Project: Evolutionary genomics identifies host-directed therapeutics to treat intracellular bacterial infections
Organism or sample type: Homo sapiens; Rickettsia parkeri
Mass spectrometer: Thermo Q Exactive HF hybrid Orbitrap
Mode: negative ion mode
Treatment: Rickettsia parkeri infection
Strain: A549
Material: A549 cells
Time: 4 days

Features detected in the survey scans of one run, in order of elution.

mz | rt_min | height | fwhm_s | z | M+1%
792.593 | 7.38 | 3.9e5 | 4 | - | -
779.394 | 7.38 | 2.2e5 | 5 | - | -
668.580 | 7.38 | 2.1e5 | 7 | - | -
818.631 | 7.39 | 1.5e6 | 5 | 1 | 60
685.575 | 7.39 | 5.7e5 | 9 | 1 | 44
862.596 | 7.39 | 4.3e5 | 6 | 1 | 59
922.660 | 7.39 | 4.0e5 | 6 | 1 | 67
301.786 | 7.39 | 3.9e5 | 5 | - | -
924.676 | 7.39 | 3.8e5 | 5 | - | -
783.655 | 7.39 | 3.6e5 | 5 | 1 | 41
619.583 | 7.39 | 3.1e5 | 6 | - | -
1564.251 | 7.39 | 2.3e5 | 4 | 1 | 110
844.683 | 7.40 | 6.3e5 | 6 | - | -
640.575 | 7.40 | 1.9e5 | 5 | - | -
622.579 | 7.41 | 6.4e5 | 6 | - | -
516.409 | 7.41 | 6.3e5 | 5 | 1 | 38
694.396 | 7.41 | 4.3e5 | 4 | - | -
636.596 | 7.42 | 7.2e5 | 5 | 1 | 52
953.702 | 7.42 | 5.7e5 | 7 | 1 | 56
762.405 | 7.42 | 2.9e5 | 4 | - | -
808.619 | 7.42 | 2.7e5 | 14 | - | -
967.712 | 7.43 | 2.4e5 | 5 | 1 | 57
1444.210 | 7.43 | 2.1e5 | 4 | - | -
801.612 | 7.44 | 3.6e5 | 10 | - | -
301.788 | 7.44 | 4.0e5 | 4 | - | -
758.593 | 7.45 | 1.5e6 | 5 | 1 | 50
644.599 | 7.45 | 1.2e6 | 6 | 1 | 51
683.582 | 7.45 | 7.0e5 | 12 | - | -
804.582 | 7.45 | 6.8e5 | 6 | 1 | 58
928.686 | 7.45 | 4.7e5 | 5 | - | -
880.607 | 7.45 | 4.6e5 | 10 | 1 | 51
872.641 | 7.45 | 4.0e5 | 12 | 1 | 74
897.681 | 7.45 | 3.4e5 | 12 | - | -
1196.790 | 7.45 | 3.0e5 | 5 | 1 | 69
728.632 | 7.46 | 1.7e6 | 5 | 1 | 40
1210.806 | 7.46 | 9.4e5 | 6 | 1 | 71
941.697 | 7.46 | 7.4e5 | 6 | 1 | 69
784.615 | 7.46 | 4.6e5 | 7 | - | -
894.707 | 7.46 | 4.1e5 | 6 | 1 | 63
838.436 | 7.46 | 3.7e5 | 4 | 1 | 51
776.398 | 7.46 | 3.7e5 | 5 | 1 | 46
677.538 | 7.46 | 3.5e5 | 7 | 1 | 56
824.421 | 7.46 | 3.5e5 | 5 | 1 | 42
745.611 | 7.46 | 2.4e5 | 4 | - | -
223.028 | 7.46 | 2.2e5 | 5 | - | -
1150.784 | 7.46 | 1.9e5 | 6 | 1 | 88
785.650 | 7.47 | 5.5e5 | 5 | 1 | 49
863.672 | 7.47 | 2.9e5 | 5 | 1 | 41
1599.279 | 7.47 | 2.0e5 | 5 | - | -
860.642 | 7.47 | 3.4e5 | 5 | 1 | 59
835.651 | 7.48 | 3.6e5 | 3 | 1 | 43
890.667 | 7.48 | 2.0e5 | 4 | - | -
702.617 | 7.49 | 3.8e5 | 5 | 1 | 42
737.607 | 7.49 | 2.7e5 | 7 | 1 | 34
732.623 | 7.49 | 2.6e5 | 6 | - | -
866.591 | 7.49 | 2.4e5 | 10 | - | -
966.686 | 7.49 | 2.1e5 | 4 | - | -
871.664 | 7.49 | 1.2e6 | 4 | - | -
870.662 | 7.49 | 9.9e5 | 6 | - | -
783.612 | 7.49 | 9.5e5 | 5 | - | -
1057.749 | 7.49 | 8.0e5 | 7 | 1 | 78
824.664 | 7.49 | 6.2e5 | 5 | - | -
648.595 | 7.49 | 5.1e5 | 6 | 1 | 50
694.600 | 7.49 | 5.1e5 | 4 | - | -
732.579 | 7.49 | 3.3e5 | 5 | - | -
762.588 | 7.49 | 2.9e5 | 4 | - | -
904.682 | 7.49 | 2.8e5 | 6 | - | -
711.590 | 7.50 | 1.8e6 | 5 | 1 | 49
684.572 | 7.50 | 6.0e5 | 6 | - | -
1083.764 | 7.53 | 6.5e5 | 9 | 1 | 72
940.667 | 7.53 | 5.0e5 | 5 | - | -
830.607 | 7.53 | 2.3e5 | 4 | 1 | 52
885.437 | 7.53 | 2.1e5 | 4 | 1 | 55
848.640 | 7.54 | 1.9e6 | 5 | 1 | 61
834.662 | 7.54 | 1.4e6 | 5 | 1 | 43
954.687 | 7.54 | 6.9e5 | 5 | 1 | 59
729.570 | 7.54 | 6.3e5 | 5 | - | -
715.553 | 7.54 | 4.4e5 | 4 | 1 | 50
901.672 | 7.54 | 3.8e5 | 7 | - | -
914.688 | 7.54 | 3.7e5 | 8 | - | -
926.653 | 7.54 | 2.6e5 | 4 | 1 | 66
845.644 | 7.54 | 2.0e5 | 2 | - | -
915.723 | 7.54 | 1.9e5 | 6 | 1 | 66
820.646 | 7.55 | 1.1e6 | 6 | 1 | 49
711.558 | 7.55 | 3.7e5 | 5 | - | -
712.558 | 7.55 | 3.3e5 | 5 | - | -
1221.828 | 7.55 | 2.7e5 | 6 | - | -
732.545 | 7.55 | 2.7e5 | 4 | 1 | 49
896.697 | 7.55 | 5.2e5 | 5 | - | -
697.543 | 7.55 | 3.3e5 | 5 | 1 | 45
786.460 | 7.55 | 2.4e5 | 5 | 1 | 62
761.627 | 7.55 | 2.0e5 | 4 | - | -
815.664 | 7.56 | 3.6e5 | 5 | 1 | 58
806.610 | 7.57 | 9.1e5 | 5 | 1 | 49
885.712 | 7.57 | 5.6e5 | 5 | - | -
972.709 | 7.57 | 3.3e5 | 6 | 1 | 34
1220.825 | 7.57 | 3.0e5 | 6 | - | -
675.667 | 7.57 | 2.5e5 | 4 | 1 | 44
957.691 | 7.58 | 5.5e5 | 6 | 1 | 62
892.672 | 7.58 | 3.8e5 | 7 | - | -
865.658 | 7.58 | 2.5e5 | 7 | - | -
762.628 | 7.58 | 2.2e5 | 5 | - | -
762.403 | 7.58 | 2.0e5 | 4 | - | -
893.678 | 7.58 | 3.7e5 | 6 | - | -
832.623 | 7.58 | 3.4e5 | 6 | - | -
647.527 | 7.58 | 3.0e5 | 5 | - | -
714.611 | 7.58 | 2.3e5 | 6 | - | -
812.385 | 7.58 | 1.9e5 | 5 | - | -
971.708 | 7.59 | 5.2e5 | 6 | - | -
1134.783 | 7.59 | 4.5e5 | 4 | - | -
1276.813 | 7.59 | 2.9e5 | 5 | 1 | 78
437.436 | 7.59 | 2.6e5 | 6 | 1 | 44
794.609 | 7.59 | 2.4e5 | 8 | 1 | 59
651.606 | 7.60 | 1.6e6 | 5 | - | -
728.630 | 7.60 | 1.6e6 | 7 | 1 | 43
687.606 | 7.60 | 1.0e6 | 6 | 1 | 47
862.683 | 7.60 | 1.0e6 | 5 | 1 | 18
1180.795 | 7.60 | 9.4e5 | 5 | 1 | 58
644.599 | 7.60 | 7.3e5 | 5 | - | -
657.581 | 7.60 | 4.5e5 | 5 | 1 | 53
943.681 | 7.60 | 4.4e5 | 6 | 1 | 27
870.706 | 7.60 | 3.9e5 | 5 | - | -
689.559 | 7.60 | 3.4e5 | 6 | - | -
929.666 | 7.60 | 3.4e5 | 7 | - | -
826.400 | 7.60 | 2.4e5 | 5 | 1 | 41
718.601 | 7.60 | 2.0e5 | 4 | 1 | 51
904.712 | 7.60 | 1.9e5 | 5 | 1 | 49
804.582 | 7.61 | 6.4e5 | 6 | - | -
661.543 | 7.61 | 5.9e5 | 5 | - | -
638.593 | 7.61 | 4.9e5 | 5 | 1 | 28
1048.753 | 7.61 | 3.8e5 | 6 | 1 | 74
844.692 | 7.61 | 3.1e5 | 4 | - | -
393.285 | 7.61 | 1.9e5 | 7 | - | -
691.554 | 7.61 | 1.6e6 | 5 | 1 | 49
733.612 | 7.62 | 7.8e5 | 17 | 1 | 49
652.609 | 7.62 | 6.8e5 | 5 | - | -
664.590 | 7.62 | 4.8e5 | 5 | 1 | 58
645.603 | 7.62 | 3.6e5 | 5 | 1 | 30
627.560 | 7.62 | 3.6e5 | 6 | 1 | 46
1135.787 | 7.62 | 2.7e5 | 6 | - | -
637.590 | 7.63 | 1.2e6 | 5 | - | -
688.554 | 7.63 | 1.0e6 | 6 | - | -
708.547 | 7.63 | 8.3e5 | 6 | 1 | 46
843.660 | 7.63 | 5.6e5 | 6 | - | -
928.663 | 7.63 | 5.4e5 | 6 | - | -
942.679 | 7.63 | 5.2e5 | 6 | - | -
863.647 | 7.63 | 4.6e5 | 5 | 1 | 63
682.529 | 7.63 | 4.6e5 | 5 | 1 | 57
713.604 | 7.63 | 3.6e5 | 6 | - | -
634.590 | 7.63 | 3.1e5 | 4 | 1 | 44
830.675 | 7.63 | 2.0e5 | 4 | - | -
679.553 | 7.64 | 1.4e6 | 5 | - | -
508.350 | 7.64 | 4.2e5 | 18 | 1 | 32
681.524 | 7.64 | 3.7e5 | 5 | - | -
848.621 | 7.64 | 3.6e5 | 5 | 1 | 67
730.640 | 7.64 | 3.2e5 | 16 | - | -
665.538 | 7.64 | 7.3e5 | 5 | - | -
898.700 | 7.64 | 7.1e5 | 7 | 1 | 54
711.591 | 7.65 | 1.5e6 | 5 | 1 | 44
684.571 | 7.65 | 5.9e5 | 5 | 1 | 41
730.578 | 7.65 | 4.9e5 | 5 | - | -
896.677 | 7.65 | 4.1e5 | 6 | - | -
694.600 | 7.65 | 2.2e5 | 6 | - | -
559.348 | 7.65 | 2.1e5 | 20 | - | -
910.693 | 7.66 | 6.5e5 | 5 | 1 | 61
885.677 | 7.66 | 4.4e5 | 4 | - | -
780.565 | 7.66 | 2.9e5 | 7 | - | -
734.560 | 7.66 | 2.8e5 | 4 | - | -
655.509 | 7.66 | 2.1e5 | 4 | - | -
696.599 | 7.67 | 1.6e6 | 4 | - | -
724.646 | 7.67 | 8.6e5 | 7 | 1 | 44
866.665 | 7.67 | 8.0e5 | 5 | 1 | 51
984.738 | 7.67 | 3.4e5 | 8 | 1 | 43
648.595 | 7.67 | 2.5e5 | 5 | - | -
737.608 | 7.67 | 2.1e5 | 11 | - | -
936.709 | 7.67 | 2.0e5 | 6 | - | -
880.681 | 7.67 | 1.1e6 | 5 | 1 | 62
824.580 | 7.67 | 2.9e5 | 5 | 1 | 57
792.582 | 7.67 | 2.7e5 | 4 | 1 | 54
668.577 | 7.68 | 1.0e6 | 5 | - | -
838.596 | 7.68 | 9.9e5 | 5 | 1 | 48
632.599 | 7.68 | 2.7e5 | 5 | - | -
819.590 | 7.68 | 2.7e5 | 5 | 1 | 54
680.553 | 7.68 | 2.5e5 | 4 | - | -
841.570 | 7.68 | 2.1e5 | 5 | - | -
845.610 | 7.68 | 2.1e5 | 10 | - | -
778.618 | 7.68 | 2.0e5 | 5 | 1 | 63
986.758 | 7.68 | 1.9e5 | 6 | - | -
678.605 | 7.69 | 1.6e6 | 7 | - | -
983.734 | 7.69 | 6.1e5 | 8 | - | -
675.607 | 7.69 | 5.4e5 | 5 | 1 | 43
786.602 | 7.69 | 4.2e5 | 6 | 1 | 45
938.688 | 7.69 | 3.4e5 | 6 | - | -
783.369 | 7.69 | 2.8e5 | 4 | - | -
859.659 | 7.70 | 1.1e6 | 3 | - | -
812.619 | 7.70 | 7.2e5 | 6 | 1 | 46
832.649 | 7.70 | 5.9e5 | 4 | 1 | 57
394.263 | 7.70 | 4.7e5 | 17 | - | -
822.594 | 7.70 | 3.7e5 | 3 | 1 | 53
746.595 | 7.70 | 3.4e5 | 5 | 1 | 43
